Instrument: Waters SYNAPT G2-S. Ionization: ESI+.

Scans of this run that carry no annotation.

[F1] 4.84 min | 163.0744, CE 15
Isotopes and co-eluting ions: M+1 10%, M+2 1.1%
mz <- c(103.0087, 118.0551, 118.0602, 120.0803, 121.0639, 121.0980, 139.0516, 142.0450)
intensity <- c(15.1, 31.6, 5.3, 13.0, 100.0, 9.4, 14.5, 17.6)

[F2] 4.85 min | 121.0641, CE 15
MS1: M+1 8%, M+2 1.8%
mz <- c(110.1107, 121.0643)
intensity <- c(100.0, 28.6)

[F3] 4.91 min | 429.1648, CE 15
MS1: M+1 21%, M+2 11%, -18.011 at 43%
mz <- c(120.9754, 126.9698, 134.0268, 140.9599, 153.0388, 173.0016, 180.9480, 204.9998, 217.1212, 218.0945, 260.0867, 304.0768, 305.0823, 337.8510)
intensity <- c(28.4, 49.9, 31.0, 35.4, 28.4, 28.4, 30.2, 31.0, 25.9, 34.5, 26.7, 56.9, 100.0, 38.8)

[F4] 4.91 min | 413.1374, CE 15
mz <- c(132.0775, 182.0960, 233.9993, 237.1025, 237.1075, 245.8324, 272.0462, 274.8986, 287.8304, 296.0740, 302.1411, 311.9094, 323.1534, 368.0832)
intensity <- c(25.3, 14.2, 13.7, 39.8, 100.0, 18.4, 14.8, 16.9, 14.2, 27.4, 18.4, 14.2, 14.2, 16.3)

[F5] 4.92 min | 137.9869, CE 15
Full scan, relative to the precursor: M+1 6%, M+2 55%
mz <- c(115.0522)
intensity <- c(100.0)

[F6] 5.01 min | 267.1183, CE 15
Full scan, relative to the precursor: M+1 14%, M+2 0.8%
mz <- c(111.8885, 115.0239, 119.0723, 130.0498, 133.1001, 149.9082, 151.0771, 167.9303, 179.0295, 197.9059, 197.9294, 259.0231, 262.1347, 267.1173)
intensity <- c(32.1, 34.0, 26.4, 28.2, 35.8, 58.5, 25.5, 38.7, 67.0, 30.2, 39.6, 33.0, 27.4, 100.0)

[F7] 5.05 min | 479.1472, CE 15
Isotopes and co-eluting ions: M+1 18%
mz <- c(121.0279, 147.0394, 153.0124, 153.0192, 177.0533, 183.0578, 201.9600, 231.0303, 239.0616, 251.0410, 303.0807, 303.1197, 304.1246, 333.0173)
intensity <- c(21.3, 16.8, 24.9, 22.0, 100.0, 20.8, 17.8, 16.8, 21.8, 21.3, 88.1, 30.2, 31.2, 19.8)

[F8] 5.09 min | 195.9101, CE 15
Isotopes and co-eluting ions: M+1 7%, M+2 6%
mz <- c(100.8692, 109.9915, 111.1521, 113.9635, 118.9215, 135.0936, 135.8258, 136.9290, 141.0688, 153.0688, 191.9238)
intensity <- c(84.2, 55.3, 52.6, 36.8, 89.5, 100.0, 57.9, 100.0, 44.7, 68.4, 52.6)

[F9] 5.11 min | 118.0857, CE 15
mz <- c(118.0866)
intensity <- c(100.0)

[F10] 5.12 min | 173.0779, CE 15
mz <- c(105.0716, 113.9585, 132.0796, 133.0774, 144.0824)
intensity <- c(44.4, 29.4, 39.2, 100.0, 66.7)

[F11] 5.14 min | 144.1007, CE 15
mz <- c(104.9328, 109.9876, 115.0557, 117.1337, 128.0467, 130.8458, 130.8899, 138.1201, 141.1796, 144.0995)
intensity <- c(26.4, 51.4, 32.9, 19.9, 13.6, 30.0, 11.4, 14.2, 12.1, 100.0)

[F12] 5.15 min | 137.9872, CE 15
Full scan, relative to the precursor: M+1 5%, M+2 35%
mz <- c(103.2049)
intensity <- c(100.0)

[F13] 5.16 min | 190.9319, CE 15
mz <- c(107.0897, 110.0085, 132.9047, 133.1021, 135.0408, 158.1116, 173.0810)
intensity <- c(100.0, 26.1, 31.8, 36.9, 26.1, 32.3, 43.1)

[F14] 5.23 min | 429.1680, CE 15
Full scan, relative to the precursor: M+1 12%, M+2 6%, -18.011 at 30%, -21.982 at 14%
mz <- c(128.9968, 139.9542, 149.0955, 162.0925, 180.0664, 253.1108, 253.1386, 255.1573, 260.9173, 263.1196, 303.1570, 355.1584, 377.0602, 410.2748)
intensity <- c(20.4, 14.4, 15.7, 15.7, 45.4, 17.1, 100.0, 13.4, 13.4, 15.3, 13.4, 23.1, 14.4, 35.2)

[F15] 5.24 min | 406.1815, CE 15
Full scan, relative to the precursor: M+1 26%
mz <- c(115.0552, 131.0484, 132.0523, 145.0650, 167.0158, 173.0048, 187.0188, 189.0518, 192.0134, 193.0308, 218.0011, 231.1296, 233.0263, 235.0182)
intensity <- c(18.1, 17.9, 7.8, 10.1, 16.7, 8.0, 10.2, 7.8, 13.4, 10.5, 9.6, 14.4, 100.0, 11.9)

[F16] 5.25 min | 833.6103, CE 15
mz <- c(196.0721, 229.1495, 261.2673, 278.1249, 379.2015, 413.9000, 454.4754, 525.3891, 663.2792, 685.3744, 721.9275, 747.6523, 759.6509, 764.5067)
intensity <- c(43.8, 45.6, 45.6, 43.8, 47.4, 61.4, 43.8, 43.8, 49.1, 52.6, 100.0, 70.2, 42.1, 54.4)

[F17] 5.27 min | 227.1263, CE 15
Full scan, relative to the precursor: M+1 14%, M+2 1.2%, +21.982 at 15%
mz <- c(102.0000, 110.9194, 114.9724, 127.0136, 132.9027, 133.1536, 149.9040, 151.1563, 157.1311, 167.9139, 168.0991, 185.9118, 194.0205, 208.9768)
intensity <- c(62.9, 56.4, 53.2, 41.9, 48.4, 45.2, 43.6, 100.0, 59.7, 77.4, 48.4, 41.9, 62.9, 51.6)

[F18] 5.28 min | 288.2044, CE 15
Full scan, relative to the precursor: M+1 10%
mz <- c(117.0333, 144.1008, 145.1053, 162.0976, 165.1089, 171.0752, 187.1115, 227.1235, 228.1284, 229.9858, 253.1269, 260.2895, 271.1457, 288.2042)
intensity <- c(35.8, 98.8, 100.0, 26.6, 22.0, 29.3, 34.9, 65.0, 33.9, 81.6, 22.9, 44.9, 24.8, 72.5)

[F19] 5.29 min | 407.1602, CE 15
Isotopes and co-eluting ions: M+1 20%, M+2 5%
mz <- c(115.0531, 131.0491, 136.0206, 159.0425, 187.0170, 187.0364, 203.0206, 221.1327, 229.0304, 231.1327, 233.0252, 233.1133, 235.0242, 236.9875)
intensity <- c(11.6, 17.5, 9.8, 10.5, 10.5, 17.7, 10.1, 10.9, 10.9, 21.1, 100.0, 15.5, 14.2, 11.8)

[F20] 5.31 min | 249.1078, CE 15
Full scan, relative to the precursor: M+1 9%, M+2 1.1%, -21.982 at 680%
mz <- c(129.0683, 132.8999, 132.9041, 133.9119, 134.9077, 140.9140, 149.9048, 150.0808, 150.9136, 167.9115, 167.9179, 208.0550, 209.0516, 210.9454)
intensity <- c(16.1, 27.6, 81.0, 27.3, 22.5, 30.5, 100.0, 36.1, 66.3, 40.5, 63.0, 37.7, 24.1, 21.7)

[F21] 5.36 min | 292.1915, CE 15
mz <- c(104.0560, 109.9783, 119.0812, 130.0455, 133.1015, 145.1869, 163.0068, 163.9904, 164.9996, 207.9516, 209.0595, 213.1228, 223.0969, 235.0535)
intensity <- c(97.6, 76.2, 50.0, 54.5, 71.4, 69.0, 64.3, 54.8, 50.0, 54.8, 52.4, 100.0, 66.7, 50.0)

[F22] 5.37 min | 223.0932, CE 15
mz <- c(101.0528, 126.0878, 132.9027, 134.0957, 139.0631, 142.0831, 150.9147, 152.9228, 154.8934, 165.0675, 165.0717, 168.9395, 169.0560, 172.0328)
intensity <- c(34.9, 100.0, 39.5, 34.9, 37.2, 58.2, 60.4, 53.5, 44.2, 37.5, 59.9, 39.5, 48.8, 44.2)

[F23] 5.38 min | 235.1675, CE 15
mz <- c(109.0857, 130.9094, 132.9008, 132.9072, 133.9092, 134.8948, 147.9076, 149.9049, 149.9084, 154.9042, 168.9219, 177.9166, 181.0981, 235.1642)
intensity <- c(20.6, 32.2, 32.8, 23.4, 67.7, 41.1, 32.2, 100.0, 45.0, 43.8, 20.6, 24.8, 26.4, 19.0)

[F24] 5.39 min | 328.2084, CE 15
mz <- c(134.0601, 143.0486, 147.0414, 154.0615, 157.9156, 174.1514, 209.0968, 210.2334, 221.1263, 222.0188, 228.8762, 231.8208, 245.8929, 253.1461)
intensity <- c(55.8, 90.4, 50.0, 53.9, 61.4, 65.4, 50.0, 51.9, 46.1, 61.5, 55.8, 61.5, 100.0, 69.2)

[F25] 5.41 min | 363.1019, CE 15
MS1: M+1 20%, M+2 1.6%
mz <- c(121.9762, 135.1050, 147.9838, 160.8937, 187.0061, 192.8647, 197.8885, 223.8230, 277.0746, 283.3266, 286.2893, 317.3954, 323.2204, 340.8729)
intensity <- c(57.5, 50.7, 56.0, 71.2, 86.3, 61.6, 57.5, 74.0, 86.3, 65.8, 58.9, 100.0, 67.1, 54.8)

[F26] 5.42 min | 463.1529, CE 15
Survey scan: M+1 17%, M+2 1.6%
mz <- c(181.0096, 245.0628, 274.0324, 287.1232, 288.1262, 289.1313, 382.3452, 463.1525)
intensity <- c(4.5, 4.8, 4.5, 100.0, 13.0, 4.4, 4.5, 77.0)

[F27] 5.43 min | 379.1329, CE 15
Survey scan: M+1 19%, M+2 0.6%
mz <- c(128.0593, 134.0223, 135.0779, 138.0995, 152.9837, 162.0010, 165.0222, 194.0236, 203.0363, 313.8435, 321.1488, 328.2894, 371.1059, 379.1316)
intensity <- c(43.4, 32.5, 37.3, 38.5, 39.8, 49.2, 37.4, 39.8, 32.5, 54.2, 37.4, 33.7, 33.7, 100.0)

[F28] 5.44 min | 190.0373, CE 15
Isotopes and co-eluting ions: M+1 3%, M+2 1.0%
mz <- c(115.0521, 121.0084, 123.0791, 130.0779, 130.9242, 134.8921, 145.0996, 147.0919, 149.0579, 161.0594, 173.0941, 176.0613, 187.8030, 187.8903)
intensity <- c(31.0, 32.8, 51.7, 34.4, 34.1, 32.8, 100.0, 30.5, 68.9, 37.9, 39.6, 63.8, 39.6, 32.8)

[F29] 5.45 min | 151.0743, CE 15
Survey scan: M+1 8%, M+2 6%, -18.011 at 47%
mz <- c(105.0716, 107.0464, 108.0546, 114.0440, 116.0611, 123.0774, 123.0828, 151.0731)
intensity <- c(14.8, 48.4, 29.7, 22.7, 13.8, 100.0, 25.5, 86.0)

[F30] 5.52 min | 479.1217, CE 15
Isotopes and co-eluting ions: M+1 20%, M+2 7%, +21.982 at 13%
mz <- c(116.0483, 149.0545, 178.0027, 186.0143, 192.0710, 223.0561, 257.1293, 260.7571, 263.1268, 280.8671, 305.1751, 312.0807, 312.8339, 347.8243)
intensity <- c(35.4, 70.9, 40.4, 53.2, 100.0, 34.2, 49.4, 34.2, 34.2, 36.7, 43.0, 34.2, 38.0, 44.3)
